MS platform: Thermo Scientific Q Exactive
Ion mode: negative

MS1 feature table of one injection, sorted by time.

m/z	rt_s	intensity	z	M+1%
427.945	860	3.4e5	-	-
293.486	860	3.3e5	-	-
629.906	860	3.2e5	-	-
347.046	860	3.0e5	-	-
764.050	860	2.9e5	-	-
164.957	860	2.8e5	-	-
558.893	860	2.7e5	-	-
555.891	860	2.6e5	-	-
804.945	860	2.5e5	-	-
582.813	860	2.5e5	-	-
346.055	860	2.5e5	-	-
589.447	860	2.3e5	-	-
141.124	860	2.0e5	-	-
468.447	862	7.4e5	-	-
198.975	862	6.3e5	-	-
448.968	862	5.7e5	-	-
154.928	862	5.6e5	-	-
540.458	862	5.0e5	-	-
602.483	862	4.3e5	2	61
640.897	862	3.6e5	-	-
696.021	862	3.0e5	-	-
580.917	862	2.8e5	-	-
364.738	862	2.7e5	-	-
268.942	862	2.4e5	-	-
506.942	862	2.4e5	-	-
763.902	862	2.3e5	-	-
790.863	862	2.3e5	-	-
365.031	862	1.0e5	-	-
834.913	863	7.3e5	-	-
730.844	863	7.2e5	-	-
424.982	863	6.3e5	-	-
179.050	863	6.0e5	-	-
785.925	863	3.8e5	-	-
140.798	863	1.4e5	-	-
630.449	863	1.4e5	-	-
610.929	864	7.6e5	-	-
547.944	864	6.5e5	-	-
651.929	864	5.6e5	-	-
509.947	864	5.1e5	-	-
476.932	864	4.8e5	-	-
283.110	864	4.7e5	-	-
670.949	864	4.3e5	-	-
837.959	864	4.0e5	-	-
692.930	864	3.8e5	-	-
621.919	864	3.7e5	-	-
340.916	864	3.2e5	-	-
261.111	864	3.0e5	-	-
715.456	864	2.9e5	-	-
643.486	864	2.9e5	-	-
592.451	864	2.9e5	-	-
350.945	864	2.8e5	-	-
753.914	864	2.7e5	-	-
365.184	864	2.7e5	-	-
386.942	866	9.2e5	-	-
444.984	866	6.7e5	-	-
457.954	866	6.0e5	-	-
727.478	866	4.4e5	-	-
790.948	866	4.1e5	-	-
938.896	866	4.0e5	-	-
282.803	866	3.7e5	-	-
756.458	866	3.0e5	-	-
674.454	866	2.8e5	-	-
663.464	866	1.6e5	-	-
422.919	866	1.2e5	-	-
591.949	867	8.4e5	-	-
650.011	867	7.9e5	-	-
652.961	867	7.3e5	-	-
856.895	867	7.2e5	-	-
521.969	867	6.5e5	-	-
732.014	867	6.3e5	-	-
588.944	867	6.0e5	-	-
879.962	867	5.8e5	-	-
551.446	867	5.5e5	-	-
622.462	867	4.8e5	-	-
529.986	867	4.6e5	-	-
836.946	867	4.5e5	-	-
141.967	867	4.4e5	-	-
633.452	867	4.4e5	2	90
520.480	867	4.1e5	-	-
733.932	867	3.9e5	-	-
763.985	867	3.4e5	-	-
849.941	867	1.7e5	-	-
630.909	867	1.6e5	-	-
504.942	867	1.6e5	-	-
632.994	868	8.2e5	-	-
856.977	868	5.8e5	-	-
499.458	868	3.3e5	-	-
797.459	868	2.6e5	-	-
554.012	868	1.5e5	-	-
838.461	868	1.5e5	-	-
703.962	870	4.9e5	-	-
551.491	870	4.5e5	-	-
894.933	870	4.5e5	-	-
526.924	870	3.6e5	-	-
779.960	870	3.3e5	-	-
681.982	870	3.1e5	-	-
744.962	870	2.9e5	-	-
845.945	870	2.7e5	-	-
591.991	871	8.9e5	2	52
714.997	871	8.9e5	2	66
755.955	871	8.3e5	-	-
756.499	871	7.2e5	-	-
469.345	871	6.5e5	-	-
890.981	871	6.3e5	-	-
809.481	871	4.2e5	-	-
735.005	871	3.4e5	-	-
891.483	871	3.1e5	-	-
845.986	871	3.0e5	-	-
532.982	871	2.9e5	-	-
918.947	871	2.7e5	-	-
307.997	871	2.1e5	-	-
92.034	871	1.6e5	-	-
816.962	871	1.4e5	-	-
562.971	872	9.0e5	-	-
645.517	872	6.3e5	-	-
849.980	872	6.2e5	-	-
746.986	872	4.8e5	-	-
804.986	872	4.8e5	-	-
836.977	872	4.5e5	-	-
861.961	872	3.6e5	-	-
823.007	872	3.2e5	-	-
722.983	872	2.9e5	-	-
226.027	872	1.6e5	-	-
938.978	872	1.5e5	-	-
582.979	874	3.5e5	-	-
221.030	874	2.6e5	-	-
918.979	875	3.8e5	-	-
526.044	875	3.5e5	-	-
734.963	875	3.2e5	-	-
180.037	875	2.7e5	-	-
292.003	875	1.6e5	-	-
895.017	876	8.8e5	-	-
122.985	876	7.2e5	-	-
570.091	876	6.2e5	-	-
651.009	876	4.8e5	1	36
664.981	876	4.7e5	-	-
444.041	876	4.6e5	-	-
548.026	876	3.8e5	-	-
734.014	876	3.2e5	-	-
96.939	876	2.9e5	-	-
141.053	876	2.8e5	-	-
690.993	876	1.7e5	-	-
775.965	876	1.4e5	-	-
797.500	878	7.0e5	-	-
141.066	878	5.4e5	-	-
488.088	878	4.2e5	-	-
286.991	878	4.1e5	-	-
362.038	878	1.6e5	-	-
141.966	879	6.2e5	-	-
920.085	879	4.4e5	-	-
805.529	879	1.7e5	-	-
630.029	879	1.5e5	-	-
879.501	880	5.1e5	-	-
902.960	880	1.9e5	-	-
325.087	880	1.5e5	-	-
805.028	882	4.9e5	-	-
931.981	882	4.2e5	2	71
604.473	882	4.2e5	-	-
776.007	882	3.6e5	-	-
791.980	882	2.9e5	-	-
961.003	882	2.6e5	-	-
694.003	882	1.7e5	-	-
633.494	883	5.5e5	-	-
764.025	883	3.6e5	-	-
961.964	883	3.5e5	-	-
306.199	883	2.9e5	-	-
97.026	883	1.6e5	-	-
977.019	884	5.0e5	-	-
887.029	884	4.3e5	-	-
657.497	884	4.2e5	-	-
858.010	884	3.7e5	-	-
969.033	884	3.3e5	-	-
632.524	884	3.1e5	-	-
899.010	884	3.1e5	-	-
972.982	884	3.0e5	-	-
714.425	884	2.9e5	-	-
347.020	886	3.2e5	-	-
633.553	887	3.1e5	-	-
778.990	887	1.7e5	-	-
563.012	888	4.6e5	-	-
668.976	888	3.0e5	-	-
388.277	888	1.4e5	-	-
563.473	888	1.2e5	-	-
82.003	890	7.1e5	-	-
493.993	890	4.6e5	-	-
674.495	890	4.0e5	-	-
209.999	890	3.1e5	-	-
820.962	890	1.9e5	-	-
221.030	890	1.9e5	-	-
846.028	891	3.8e5	-	-
212.090	891	1.3e5	-	-
808.979	892	8.4e5	-	-
963.050	892	6.7e5	-	-
739.499	892	5.0e5	-	-
961.503	892	4.1e5	-	-
928.030	892	4.0e5	-	-
576.997	892	3.0e5	-	-
621.007	892	1.9e5	-	-
627.975	892	1.5e5	-	-
750.980	892	1.3e5	-	-
